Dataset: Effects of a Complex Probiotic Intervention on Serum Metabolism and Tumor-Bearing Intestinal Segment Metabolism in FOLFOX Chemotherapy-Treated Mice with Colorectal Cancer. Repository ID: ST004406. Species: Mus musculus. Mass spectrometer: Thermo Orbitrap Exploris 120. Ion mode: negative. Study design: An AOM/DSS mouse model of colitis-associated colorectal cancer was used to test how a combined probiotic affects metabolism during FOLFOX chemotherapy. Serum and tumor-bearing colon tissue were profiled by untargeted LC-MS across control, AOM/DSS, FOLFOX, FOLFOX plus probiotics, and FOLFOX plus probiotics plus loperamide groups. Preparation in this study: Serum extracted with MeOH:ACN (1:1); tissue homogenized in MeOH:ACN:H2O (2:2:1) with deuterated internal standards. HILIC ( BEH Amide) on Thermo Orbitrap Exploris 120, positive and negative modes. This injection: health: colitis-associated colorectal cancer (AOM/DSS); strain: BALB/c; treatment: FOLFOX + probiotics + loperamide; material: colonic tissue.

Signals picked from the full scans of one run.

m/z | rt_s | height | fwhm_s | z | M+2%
286.023 | 172 | 2.1e5 | 3 | - | -
221.983 | 172 | 1.9e5 | 7 | - | -
329.182 | 172 | 1.9e5 | 3 | - | -
830.987 | 172 | 1.9e5 | 3 | - | -
214.048 | 172 | 1.8e5 | 3 | - | -
117.069 | 172 | 1.7e5 | 3 | - | -
560.975 | 172 | 1.6e5 | 3 | - | -
415.305 | 172 | 1.4e5 | 65 | - | -
699.968 | 172 | 1.3e5 | 3 | - | -
690.000 | 172 | 1.3e5 | 3 | - | -
281.995 | 173 | 1.1e6 | 7 | - | -
266.018 | 173 | 9.5e5 | 7 | - | -
258.082 | 173 | 8.4e5 | 4 | 1 | -
209.948 | 173 | 6.5e5 | 4 | - | -
274.060 | 173 | 6.2e5 | 3 | - | -
417.999 | 173 | 5.6e5 | 4 | - | -
433.973 | 173 | 4.5e5 | 4 | - | -
333.986 | 173 | 4.4e5 | 5 | 1 | 28
428.990 | 173 | 2.8e5 | 4 | - | -
493.983 | 173 | 2.7e5 | 4 | - | -
543.012 | 173 | 2.6e5 | 4 | - | -
413.014 | 173 | 2.1e5 | 4 | - | -
270.046 | 173 | 2.0e5 | 3 | - | -
478.007 | 173 | 2.0e5 | 4 | - | -
312.086 | 173 | 1.9e5 | 3 | - | -
580.969 | 173 | 1.7e5 | 3 | - | -
705.976 | 173 | 1.7e5 | 3 | - | -
213.012 | 173 | 1.7e5 | 3 | - | -
342.096 | 173 | 1.6e5 | 3 | - | -
309.279 | 173 | 1.4e5 | 51 | - | -
721.949 | 173 | 1.3e5 | 3 | - | -
206.010 | 174 | 5.9e5 | 7 | - | -
363.997 | 174 | 3.4e5 | 5 | - | -
288.119 | 174 | 3.0e5 | 3 | - | -
349.963 | 174 | 2.9e5 | 5 | - | -
348.021 | 174 | 2.5e5 | 5 | - | -
284.970 | 174 | 2.3e5 | 5 | - | -
267.145 | 174 | 2.2e5 | 5 | - | -
268.993 | 174 | 1.9e5 | 5 | - | -
325.088 | 174 | 1.8e5 | 9 | - | -
